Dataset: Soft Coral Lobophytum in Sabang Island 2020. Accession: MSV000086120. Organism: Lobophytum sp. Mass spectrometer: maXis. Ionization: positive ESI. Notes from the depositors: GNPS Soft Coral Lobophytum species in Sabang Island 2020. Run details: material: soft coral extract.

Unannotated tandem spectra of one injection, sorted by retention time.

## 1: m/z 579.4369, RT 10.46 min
[159.0929,3.7]  [262.2387,5.2]  [321.1715,5.2]  [323.1868,8.3]  [325.2020,11.3]  [576.4102,8.1]  [577.4194,82.1]  [579.4377,100.0]

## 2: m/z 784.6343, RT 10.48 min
[259.2274,18.7]  [276.2552,100.0]  [277.2582,22.0]  [328.3101,18.6]  [424.3731,16.4]  [586.5553,33.8]  [587.5583,14.5]  [604.5652,20.0]  [605.5702,11.2]  [766.6212,12.8]

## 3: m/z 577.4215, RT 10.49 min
[95.0537,1.4]  [137.1052,1.3]  [163.0517,3.5]  [321.1723,6.4]  [322.1760,1.6]  [323.1866,2.1]  [325.2032,1.6]  [339.1841,6.3]  [575.4070,4.0]  [577.4215,100.0]

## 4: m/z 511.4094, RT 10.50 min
[121.0720,3.6]  [132.0525,3.3]  [248.1504,4.8]  [256.2480,12.1]  [283.2487,18.3]  [293.1256,3.2]  [356.3801,5.5]  [508.5763,5.9]  [509.2656,4.0]  [511.4090,100.0]

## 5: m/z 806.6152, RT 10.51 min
[184.0536,1.5]  [333.1536,0.6]  [339.1833,0.6]  [738.5720,1.6]  [739.5748,0.8]  [802.6354,0.7]  [803.6199,2.8]  [804.5580,0.6]  [804.6257,1.7]  [806.6152,100.0]

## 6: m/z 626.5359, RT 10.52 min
[84.9947,19.7]  [311.2098,7.3]  [327.2182,29.5]  [369.2314,6.6]  [565.4590,8.4]  [623.0349,12.3]  [623.4634,35.7]  [624.4724,19.4]  [624.5216,20.7]  [626.5351,100.0]

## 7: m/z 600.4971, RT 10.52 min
[109.0734,17.9]  [119.0560,14.1]  [179.1215,20.7]  [301.2039,16.1]  [341.1975,28.6]  [343.2159,100.0]  [377.2988,25.1]  [539.4455,53.7]  [597.4521,62.8]  [598.4612,50.4]

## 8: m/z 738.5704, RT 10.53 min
[184.0531,4.8]  [315.1840,4.7]  [358.2994,24.3]  [359.3022,5.7]  [482.3243,20.2]  [483.3265,8.9]  [614.5513,28.2]  [615.5507,15.4]  [664.5330,5.2]  [738.5695,100.0]

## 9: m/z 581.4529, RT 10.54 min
[323.1866,22.4]  [324.1927,5.1]  [325.2032,16.6]  [326.2070,5.6]  [578.4269,12.2]  [578.5829,3.6]  [579.4373,87.5]  [581.4531,100.0]

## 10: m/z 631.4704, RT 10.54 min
[327.2189,100.0]  [328.2215,19.5]  [375.2422,8.1]  [560.5001,23.1]  [561.4962,7.0]  [628.5056,17.4]  [628.5400,19.9]  [628.6133,10.3]  [629.5093,23.3]  [629.6010,8.4]

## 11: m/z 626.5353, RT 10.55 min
[84.9935,14.8]  [99.0121,8.1]  [311.2102,10.2]  [327.2194,7.3]  [560.5002,15.4]  [623.0320,16.3]  [623.4664,27.4]  [624.4778,18.1]  [624.5173,25.9]  [626.5353,100.0]

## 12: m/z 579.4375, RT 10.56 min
[276.2176,1.6]  [323.1874,11.8]  [324.1916,3.9]  [325.2033,3.7]  [326.2053,1.4]  [576.4234,1.3]  [576.4974,1.4]  [577.4229,7.8]  [577.4875,1.2]  [579.4373,100.0]

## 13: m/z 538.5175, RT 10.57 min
[252.2527,12.3]  [264.2542,100.0]  [265.2577,20.8]  [282.2656,16.4]

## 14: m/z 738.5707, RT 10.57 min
[184.0505,7.0]  [315.1815,6.0]  [358.2996,15.7]  [361.2647,6.4]  [482.3249,20.5]  [483.3290,5.7]  [614.5491,29.9]  [615.5552,13.0]  [663.5247,5.2]  [738.5704,100.0]

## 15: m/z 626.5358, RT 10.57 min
[84.9948,16.7]  [311.2108,10.1]  [367.2176,8.3]  [560.4981,52.1]  [561.5037,20.4]  [565.4564,12.1]  [623.0332,9.7]  [623.4664,19.5]  [624.5139,20.4]  [626.5361,100.0]

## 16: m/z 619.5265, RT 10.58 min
[363.2773,44.0]  [364.2826,9.7]  [475.9903,8.6]  [477.9836,12.6]  [540.0056,20.5]  [557.4538,19.6]  [558.0167,7.9]  [560.4997,9.6]  [617.4772,66.8]  [619.5264,100.0]

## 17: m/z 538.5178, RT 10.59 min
[252.2527,11.1]  [264.2542,100.0]  [265.2576,19.6]  [282.2657,14.6]

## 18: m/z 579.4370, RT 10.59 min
[119.0554,2.4]  [196.0752,12.5]  [323.1872,15.2]  [324.1922,3.4]  [325.2038,14.1]  [327.2152,4.5]  [537.4656,2.3]  [576.4362,5.7]  [577.4207,18.2]  [579.4382,100.0]

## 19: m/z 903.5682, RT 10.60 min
[537.2484,16.9]  [538.2552,33.9]  [565.2432,33.6]  [581.2739,12.4]  [607.2528,20.8]  [625.2654,100.0]  [626.2686,42.3]  [885.5569,29.0]  [886.5604,20.0]  [903.5681,96.7]

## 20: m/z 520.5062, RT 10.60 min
[135.0902,4.2]  [252.2552,8.5]  [264.2542,100.0]  [265.2557,13.2]  [282.2668,11.6]  [283.2680,4.3]  [517.3652,4.9]  [518.3769,6.6]

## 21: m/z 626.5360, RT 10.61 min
[84.9943,9.3]  [307.1935,9.4]  [367.2164,12.4]  [369.2307,9.1]  [371.2470,11.4]  [560.5002,9.8]  [565.4553,9.8]  [623.0322,12.3]  [624.5182,20.3]  [626.5358,100.0]

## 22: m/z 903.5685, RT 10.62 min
[537.2477,20.7]  [538.2542,39.5]  [565.2442,36.0]  [566.2460,13.9]  [607.2541,23.0]  [625.2655,100.0]  [626.2687,40.4]  [885.5576,27.8]  [886.5605,15.1]  [903.5682,97.3]

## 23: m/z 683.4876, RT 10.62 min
[339.2194,11.3]  [383.2461,20.7]  [399.2441,72.8]  [400.2475,19.8]  [424.2802,20.0]  [616.5288,16.6]  [617.5304,11.9]  [680.5284,56.2]  [681.5294,30.2]  [683.4859,100.0]

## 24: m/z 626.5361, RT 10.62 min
[84.9948,14.3]  [311.2108,8.4]  [367.2142,9.9]  [369.2327,11.1]  [371.2450,7.7]  [623.0323,9.1]  [623.4622,9.7]  [624.4735,10.5]  [624.5177,18.0]  [626.5343,100.0]

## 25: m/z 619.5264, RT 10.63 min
[363.2776,46.2]  [364.2774,9.7]  [367.2147,14.6]  [475.9895,10.7]  [477.9849,10.6]  [540.0021,41.5]  [558.0194,9.8]  [616.5002,20.1]  [617.5034,25.3]  [619.5274,100.0]

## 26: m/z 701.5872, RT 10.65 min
[83.0518,41.5]  [97.0698,45.9]  [147.0910,43.0]  [201.1446,43.4]  [203.1605,46.9]  [255.1958,100.0]  [311.2609,62.0]  [319.1785,54.6]  [409.3781,79.9]  [699.5365,54.6]

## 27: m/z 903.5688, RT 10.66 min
[538.2543,30.6]  [565.2427,25.9]  [591.2599,37.7]  [607.2592,24.1]  [623.2887,24.5]  [625.2645,93.7]  [626.2696,31.7]  [885.5572,34.0]  [886.5665,19.0]  [903.5682,100.0]

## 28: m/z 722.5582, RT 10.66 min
[104.0761,19.1]  [132.0743,6.2]  [142.0597,3.8]  [178.0857,2.6]  [465.3583,2.7]  [685.4334,3.6]  [719.5472,4.5]  [720.5456,3.2]  [720.5850,4.0]  [722.5596,100.0]

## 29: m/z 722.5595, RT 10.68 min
[104.0757,17.1]  [132.0753,10.2]  [142.0589,3.7]  [178.0840,3.1]  [466.3094,3.3]  [685.4366,5.6]  [719.5103,3.8]  [719.5487,4.3]  [720.5577,3.1]  [722.5582,100.0]

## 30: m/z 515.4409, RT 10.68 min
[123.0125,14.2]  [256.2485,52.7]  [257.2522,26.1]  [283.2488,30.4]  [284.2523,18.8]  [325.1542,14.3]  [512.5024,46.9]  [513.4274,36.6]  [513.5063,15.0]  [515.4396,100.0]
